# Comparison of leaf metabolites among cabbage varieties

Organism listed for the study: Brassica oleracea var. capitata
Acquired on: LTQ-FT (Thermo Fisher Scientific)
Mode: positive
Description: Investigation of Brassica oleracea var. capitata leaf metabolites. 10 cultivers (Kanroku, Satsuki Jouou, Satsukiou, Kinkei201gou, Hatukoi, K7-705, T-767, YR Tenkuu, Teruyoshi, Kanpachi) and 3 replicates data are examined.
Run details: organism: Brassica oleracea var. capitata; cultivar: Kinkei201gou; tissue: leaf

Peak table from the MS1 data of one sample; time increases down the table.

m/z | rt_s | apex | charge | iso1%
265.954 | 15 | 4.0e4 | - | -
312.998 | 15 | 1.3e4 | - | -
1123.719 | 25 | 2.0e4 | - | -
267.951 | 26 | 5.6e4 | - | -
818.916 | 26 | 5.5e4 | - | -
540.612 | 26 | 4.8e4 | 3 | 87
311.992 | 26 | 2.8e4 | - | -
380.032 | 26 | 2.7e4 | 1 | 26
641.271 | 26 | 2.1e4 | 1 | 37
821.910 | 26 | 1.7e4 | - | -
818.396 | 26 | 1.6e4 | - | -
1102.622 | 26 | 1.6e4 | - | -
1104.708 | 26 | 1.5e4 | - | -
269.948 | 26 | 1.3e4 | - | -
657.266 | 26 | 1.2e4 | - | -
818.368 | 26 | 1.2e4 | 2 | 67
570.827 | 26 | 1.2e4 | - | -
610.240 | 26 | 1.1e4 | - | -
626.346 | 26 | 9.9e3 | - | -
1102.771 | 26 | 9.1e3 | - | -
378.025 | 26 | 9.0e3 | - | -
310.994 | 26 | 8.5e3 | - | -
265.954 | 29 | 6.0e4 | - | -
1360.764 | 29 | 3.4e4 | 2 | 155
1115.557 | 29 | 2.7e4 | - | -
1362.268 | 29 | 2.6e4 | - | -
834.410 | 29 | 2.3e4 | - | -
307.989 | 29 | 1.8e4 | - | -
1362.768 | 29 | 1.3e4 | - | -
1080.889 | 29 | 1.2e4 | - | -
309.986 | 29 | 1.1e4 | - | -
1217.520 | 29 | 9.4e3 | 1 | 65
376.038 | 44 | 5.2e4 | - | -
378.035 | 44 | 4.6e4 | 1 | 18
267.951 | 47 | 5.7e4 | - | -
265.954 | 47 | 5.6e4 | - | -
810.438 | 47 | 5.2e4 | 2 | 94
609.238 | 47 | 4.5e4 | - | -
1361.768 | 47 | 4.5e4 | - | -
540.947 | 47 | 3.8e4 | - | -
235.183 | 47 | 3.7e4 | - | -
810.339 | 47 | 3.4e4 | 2 | 90
810.455 | 47 | 2.3e4 | 2 | 98
819.418 | 47 | 2.0e4 | - | -
834.410 | 47 | 2.0e4 | 1 | 42
307.989 | 47 | 1.7e4 | - | -
309.986 | 47 | 1.3e4 | - | -
378.041 | 47 | 1.0e4 | - | -
540.612 | 58 | 5.4e4 | - | -
267.951 | 58 | 5.1e4 | - | -
1361.265 | 58 | 4.6e4 | - | -
811.376 | 58 | 3.0e4 | - | -
307.989 | 58 | 1.5e4 | - | -
811.901 | 58 | 1.4e4 | - | -
811.440 | 58 | 1.2e4 | - | -
811.876 | 58 | 1.1e4 | - | -
609.229 | 58 | 9.0e3 | - | -
265.954 | 60 | 2.6e4 | - | -
265.954 | 72 | 4.6e4 | - | -
818.915 | 72 | 3.6e4 | - | -
540.612 | 72 | 3.3e4 | 3 | 50
810.939 | 72 | 2.6e4 | - | -
1360.761 | 72 | 2.4e4 | - | -
312.998 | 72 | 2.3e4 | - | -
810.340 | 72 | 2.0e4 | 2 | 75
641.271 | 72 | 1.8e4 | - | -
811.440 | 72 | 1.1e4 | - | -
379.038 | 72 | 1.1e4 | - | -
609.229 | 72 | 1.1e4 | - | -
1116.059 | 72 | 9.8e3 | - | -
269.948 | 74 | 1.0e4 | - | -
1080.888 | 74 | 9.0e3 | - | -
1081.222 | 74 | 8.6e3 | - | -
308.997 | 74 | 7.7e3 | - | -
609.269 | 80 | 5.4e4 | - | -
235.179 | 80 | 4.5e4 | - | -
376.034 | 80 | 1.1e4 | - | -
811.401 | 82 | 3.8e4 | - | -
311.992 | 82 | 2.3e4 | - | -
312.998 | 82 | 2.1e4 | - | -
540.946 | 82 | 2.0e4 | - | -
1101.617 | 82 | 1.6e4 | - | -
818.396 | 82 | 1.2e4 | - | -
265.952 | 82 | 1.1e4 | - | -
829.390 | 82 | 9.0e3 | - | -
818.369 | 82 | 7.7e3 | 2 | 69
236.184 | 89 | 5.0e4 | - | -
540.613 | 89 | 4.3e4 | 3 | 61
810.438 | 89 | 4.2e4 | 1 | 39
267.951 | 89 | 4.1e4 | - | -
235.183 | 89 | 3.0e4 | - | -
810.339 | 89 | 3.0e4 | 2 | 76
380.032 | 89 | 2.3e4 | - | -
819.418 | 89 | 1.7e4 | - | -
307.989 | 89 | 1.3e4 | - | -
309.986 | 89 | 1.2e4 | - | -
313.992 | 89 | 8.4e3 | - | -
810.476 | 89 | 7.7e3 | 2 | 65
610.240 | 89 | 7.6e3 | - | -
265.954 | 99 | 2.4e4 | - | -
267.951 | 111 | 3.5e4 | - | -
235.183 | 113 | 2.5e4 | - | -
313.992 | 113 | 9.7e3 | - | -
309.986 | 113 | 9.0e3 | - | -
235.179 | 116 | 3.6e4 | - | -
267.951 | 116 | 2.6e4 | - | -
610.273 | 116 | 2.0e4 | - | -
1360.766 | 127 | 4.9e4 | - | -
1114.556 | 127 | 4.9e4 | 2 | 80
834.409 | 127 | 4.8e4 | 2 | 55
641.272 | 127 | 4.2e4 | - | -
570.825 | 127 | 3.0e4 | - | -
313.992 | 127 | 2.8e4 | - | -
1495.734 | 127 | 2.6e4 | - | -
579.270 | 127 | 2.6e4 | - | -
818.873 | 127 | 2.5e4 | - | -
1102.620 | 127 | 2.3e4 | - | -
1080.556 | 127 | 2.3e4 | - | -
626.345 | 127 | 1.8e4 | - | -
822.411 | 127 | 1.3e4 | - | -
1125.546 | 127 | 1.2e4 | 1 | 51
608.266 | 127 | 1.2e4 | - | -
265.948 | 127 | 9.2e3 | - | -
607.247 | 127 | 8.7e3 | - | -
1123.650 | 128 | 3.5e4 | - | -
269.948 | 128 | 2.0e4 | - | -
657.267 | 128 | 1.5e4 | - | -
608.275 | 128 | 1.5e4 | - | -
1217.519 | 128 | 1.1e4 | - | -
1114.525 | 128 | 8.2e3 | 2 | 99
1362.769 | 130 | 1.8e4 | - | -
1116.062 | 130 | 8.3e3 | - | -
1119.728 | 131 | 4.4e4 | 1 | 32
308.006 | 131 | 4.2e4 | - | -
1115.558 | 131 | 3.2e4 | - | -
1101.633 | 131 | 2.9e4 | - | -
811.903 | 131 | 2.8e4 | - | -
310.004 | 131 | 2.2e4 | - | -
808.407 | 131 | 1.7e4 | - | -
835.413 | 131 | 1.5e4 | - | -
1080.222 | 131 | 1.4e4 | 1 | 83
267.945 | 131 | 1.3e4 | - | -
1102.775 | 131 | 1.3e4 | - | -
535.273 | 131 | 1.3e4 | - | -
376.028 | 131 | 1.2e4 | - | -
1123.051 | 131 | 8.2e3 | - | -
810.980 | 131 | 7.7e3 | - | -
380.033 | 133 | 3.5e4 | - | -
541.283 | 133 | 3.1e4 | - | -
1080.893 | 133 | 1.7e4 | - | -
309.986 | 133 | 1.7e4 | - | -
812.922 | 133 | 1.0e4 | - | -
1218.520 | 133 | 1.0e4 | - | -
376.030 | 133 | 9.2e3 | - | -
236.184 | 137 | 2.5e4 | - | -
1101.617 | 142 | 1.2e4 | - | -
265.953 | 144 | 5.1e4 | - | -
810.436 | 144 | 4.1e4 | 1 | 42
540.612 | 144 | 4.0e4 | - | -
810.340 | 144 | 2.4e4 | 2 | 84
810.455 | 144 | 2.0e4 | - | -
626.279 | 144 | 1.4e4 | - | -
308.977 | 144 | 9.1e3 | - | -
309.986 | 144 | 8.2e3 | - | -
378.035 | 150 | 4.4e4 | - | -
236.184 | 150 | 3.1e4 | - | -
1118.725 | 153 | 5.6e4 | 1 | 78
312.998 | 153 | 5.2e4 | - | -
380.034 | 153 | 4.8e4 | 1 | 16
1114.556 | 153 | 3.4e4 | 2 | 147
570.326 | 153 | 2.8e4 | - | -
269.948 | 153 | 2.4e4 | - | -
1123.720 | 153 | 2.3e4 | - | -
829.393 | 153 | 2.3e4 | 2 | 85
309.986 | 153 | 2.2e4 | - | -
313.992 | 153 | 2.2e4 | - | -
379.039 | 153 | 2.1e4 | - | -
657.266 | 153 | 1.8e4 | - | -
579.271 | 153 | 1.8e4 | - | -
1080.222 | 153 | 1.6e4 | 1 | 61
608.275 | 153 | 1.6e4 | - | -
1217.519 | 153 | 1.5e4 | - | -
611.301 | 153 | 1.1e4 | - | -
235.173 | 153 | 1.1e4 | - | -
818.871 | 153 | 1.0e4 | - | -
1123.532 | 153 | 9.2e3 | - | -
613.276 | 153 | 8.2e3 | - | -
309.991 | 154 | 5.6e4 | - | -
834.411 | 154 | 3.0e4 | 2 | 103
311.992 | 154 | 2.4e4 | - | -
811.876 | 154 | 1.5e4 | - | -
1080.891 | 154 | 1.4e4 | - | -
1495.743 | 154 | 1.0e4 | - | -
265.955 | 156 | 2.5e4 | - | -
811.378 | 157 | 5.0e4 | - | -
819.418 | 157 | 3.3e4 | - | -
641.272 | 157 | 3.3e4 | - | -
810.957 | 157 | 2.8e4 | - | -
377.042 | 157 | 2.2e4 | 1 | 28
610.307 | 157 | 1.9e4 | - | -
1080.558 | 157 | 1.8e4 | - | -
818.398 | 157 | 1.7e4 | 2 | 81
609.230 | 157 | 1.6e4 | - | -
818.370 | 157 | 1.5e4 | - | -
626.346 | 157 | 1.3e4 | - | -
1101.772 | 157 | 1.1e4 | 1 | 100
235.183 | 159 | 4.0e4 | - | -
380.032 | 159 | 3.7e4 | - | -
1101.556 | 159 | 8.8e3 | 1 | 61
308.008 | 163 | 1.1e4 | - | -
267.951 | 176 | 5.8e4 | - | -
1361.262 | 176 | 5.0e4 | 2 | 82
540.612 | 176 | 3.6e4 | 3 | 56
1114.554 | 176 | 2.6e4 | - | -
819.417 | 176 | 1.8e4 | - | -
834.409 | 176 | 1.7e4 | 1 | 56
1080.554 | 176 | 1.4e4 | - | -
269.948 | 176 | 1.3e4 | - | -
311.988 | 176 | 1.3e4 | - | -
579.271 | 176 | 1.1e4 | 1 | 19
313.992 | 176 | 1.1e4 | - | -
818.397 | 176 | 1.0e4 | - | -
811.878 | 176 | 1.0e4 | - | -
308.997 | 176 | 8.9e3 | - | -
1126.046 | 176 | 8.2e3 | - | -
818.368 | 176 | 7.7e3 | 2 | 108
1360.763 | 187 | 5.2e4 | 2 | 146
380.032 | 187 | 4.5e4 | 1 | 24
311.992 | 187 | 4.2e4 | - | -
834.409 | 187 | 3.9e4 | 2 | 84
641.271 | 187 | 3.8e4 | - | -
1114.555 | 187 | 3.7e4 | 2 | 121
235.176 | 187 | 3.0e4 | 1 | 26
818.899 | 187 | 2.8e4 | - | -
269.948 | 187 | 2.5e4 | - | -
236.182 | 187 | 1.8e4 | - | -
1080.555 | 187 | 1.8e4 | 3 | 110
829.390 | 187 | 1.7e4 | - | -
657.266 | 187 | 1.7e4 | - | -
608.274 | 187 | 1.6e4 | - | -
1125.545 | 187 | 1.5e4 | - | -
1116.058 | 187 | 1.4e4 | - | -
819.400 | 187 | 1.3e4 | - | -
826.409 | 187 | 1.3e4 | - | -
1120.731 | 187 | 1.2e4 | - | -
1081.556 | 187 | 1.2e4 | - | -
223.539 | 187 | 1.0e4 | - | -
1115.024 | 187 | 8.2e3 | - | -
308.977 | 187 | 7.7e3 | - | -
308.005 | 193 | 4.8e4 | 1 | 13
810.939 | 193 | 3.3e4 | - | -
307.989 | 193 | 1.5e4 | - | -
1115.557 | 193 | 1.3e4 | - | -
811.342 | 193 | 1.2e4 | - | -
579.271 | 193 | 9.0e3 | - | -
811.458 | 193 | 8.2e3 | - | -
376.038 | 206 | 5.6e4 | - | -
311.001 | 206 | 3.4e4 | - | -
380.032 | 218 | 5.5e4 | - | -
541.281 | 218 | 5.1e4 | - | -
313.992 | 218 | 3.7e4 | - | -
811.876 | 218 | 3.6e4 | - | -
818.398 | 218 | 3.3e4 | - | -
570.826 | 218 | 2.8e4 | - | -
821.408 | 218 | 2.7e4 | - | -
235.184 | 218 | 2.5e4 | - | -
1120.730 | 218 | 2.3e4 | - | -
818.870 | 218 | 2.3e4 | - | -
1081.226 | 218 | 2.2e4 | - | -
1123.717 | 218 | 2.1e4 | - | -
540.928 | 218 | 1.9e4 | - | -
265.952 | 218 | 1.9e4 | - | -
834.393 | 218 | 1.8e4 | - | -
611.301 | 218 | 1.6e4 | - | -
829.391 | 218 | 1.5e4 | - | -
1217.478 | 218 | 1.2e4 | - | -
235.185 | 218 | 1.2e4 | - | -
235.173 | 218 | 1.0e4 | - | -
1103.639 | 218 | 1.0e4 | - | -
540.593 | 218 | 9.6e3 | - | -
1118.649 | 218 | 8.9e3 | - | -
235.176 | 220 | 4.7e4 | 1 | 27
1080.224 | 221 | 2.1e4 | 3 | 136
579.269 | 221 | 1.9e4 | - | -
265.949 | 221 | 1.2e4 | - | -
223.545 | 221 | 1.0e4 | - | -
379.039 | 222 | 3.7e4 | - | -
269.948 | 222 | 2.9e4 | - | -
1218.522 | 222 | 1.6e4 | - | -
610.320 | 222 | 1.1e4 | - | -
1114.556 | 224 | 5.8e4 | 2 | 106
380.033 | 224 | 5.2e4 | - | -
641.272 | 224 | 5.0e4 | - | -
534.938 | 224 | 4.6e4 | - | -
834.410 | 224 | 4.6e4 | 2 | 100
607.266 | 224 | 4.1e4 | 1 | 61
570.325 | 224 | 3.8e4 | - | -
309.986 | 224 | 3.2e4 | - | -
579.271 | 224 | 2.5e4 | - | -
1080.888 | 224 | 2.5e4 | - | -
657.267 | 224 | 2.0e4 | - | -
810.994 | 224 | 1.4e4 | - | -
1123.754 | 224 | 1.3e4 | - | -
641.288 | 224 | 1.1e4 | - | -
1123.055 | 224 | 1.1e4 | - | -
1362.220 | 224 | 1.1e4 | - | -
236.177 | 224 | 1.0e4 | - | -
1114.527 | 224 | 8.3e3 | - | -
811.902 | 225 | 3.3e4 | - | -
1495.745 | 225 | 2.0e4 | - | -
818.370 | 225 | 1.9e4 | - | -
818.899 | 225 | 1.6e4 | 2 | 58
810.825 | 225 | 1.3e4 | - | -
818.937 | 225 | 1.1e4 | - | -
235.179 | 238 | 3.1e4 | - | -
376.038 | 244 | 4.7e4 | - | -
540.946 | 247 | 5.8e4 | - | -
235.183 | 247 | 4.4e4 | - | -
1360.766 | 247 | 4.4e4 | 2 | 158
810.476 | 247 | 9.2e3 | - | -
235.185 | 247 | 8.4e3 | - | -
1218.566 | 249 | 5.4e4 | 1 | 44
380.033 | 249 | 5.2e4 | 1 | 20
1118.727 | 249 | 4.6e4 | 1 | 66
1123.650 | 249 | 3.9e4 | - | -
641.273 | 249 | 3.7e4 | 1 | 25
834.413 | 249 | 3.2e4 | 2 | 76
269.948 | 249 | 2.9e4 | - | -
309.986 | 249 | 2.7e4 | - | -
1103.678 | 249 | 2.7e4 | - | -
1114.560 | 249 | 2.6e4 | 2 | 180
579.272 | 249 | 2.0e4 | - | -
818.400 | 249 | 1.8e4 | 2 | 112
608.268 | 249 | 1.8e4 | - | -
657.268 | 249 | 1.7e4 | - | -
608.276 | 249 | 1.5e4 | - | -
829.393 | 249 | 1.5e4 | - | -
308.978 | 249 | 1.4e4 | - | -
1118.693 | 249 | 1.3e4 | - | -
1115.025 | 249 | 1.2e4 | - | -
1217.521 | 249 | 1.1e4 | 1 | 101
1080.226 | 249 | 1.1e4 | 3 | 227
306.981 | 249 | 9.8e3 | - | -
1360.716 | 249 | 9.7e3 | - | -
280.006 | 249 | 8.5e3 | - | -
378.028 | 249 | 8.2e3 | - | -
1123.721 | 252 | 1.9e4 | - | -
609.229 | 252 | 1.3e4 | - | -
308.997 | 264 | 8.5e3 | - | -
265.952 | 264 | 8.3e3 | - | -
235.179 | 266 | 4.0e4 | - | -
311.991 | 266 | 1.7e4 | - | -
811.901 | 266 | 1.1e4 | - | -
311.988 | 266 | 1.0e4 | - | -
1101.617 | 268 | 1.3e4 | - | -
1362.772 | 269 | 1.2e4 | - | -
540.613 | 272 | 6.0e4 | 3 | 66
310.002 | 272 | 5.5e4 | - | -
810.339 | 272 | 4.0e4 | 2 | 94
1360.765 | 272 | 3.9e4 | - | -
312.998 | 272 | 3.4e4 | - | -
1362.270 | 272 | 3.2e4 | - | -
1114.556 | 272 | 3.0e4 | 2 | 120
641.272 | 272 | 2.8e4 | - | -
308.007 | 272 | 2.2e4 | - | -
311.999 | 272 | 2.0e4 | - | -
269.948 | 272 | 1.6e4 | - | -
313.992 | 272 | 1.6e4 | - | -
657.267 | 272 | 1.5e4 | - | -
1361.216 | 272 | 1.2e4 | - | -
611.278 | 272 | 1.1e4 | - | -
818.897 | 272 | 9.3e3 | - | -
1114.523 | 272 | 8.6e3 | - | -
611.301 | 272 | 7.6e3 | - | -
1336.877 | 273 | 8.7e3 | - | -
1103.708 | 278 | 5.7e4 | - | -
625.278 | 278 | 5.1e4 | 1 | 27
1360.769 | 278 | 3.8e4 | 2 | 158
1101.632 | 278 | 2.4e4 | 1 | 68
834.411 | 278 | 2.3e4 | 2 | 83
307.989 | 278 | 1.8e4 | - | -
570.326 | 278 | 1.5e4 | - | -
269.948 | 278 | 1.5e4 | - | -
1080.556 | 278 | 1.3e4 | - | -
309.986 | 278 | 1.1e4 | - | -
811.879 | 278 | 8.7e3 | - | -
1080.890 | 280 | 9.4e3 | - | -
378.025 | 287 | 7.7e3 | - | -
307.994 | 290 | 5.7e4 | - | -
811.401 | 290 | 4.1e4 | - | -
235.176 | 290 | 3.2e4 | - | -
1101.618 | 290 | 2.1e4 | 1 | 47
311.988 | 290 | 1.5e4 | - | -
811.903 | 290 | 1.5e4 | - | -
236.182 | 290 | 1.3e4 | - | -
269.948 | 290 | 1.3e4 | - | -
1495.734 | 290 | 1.3e4 | - | -
376.034 | 290 | 1.0e4 | - | -
818.897 | 292 | 9.8e3 | - | -
308.007 | 295 | 1.0e4 | - | -
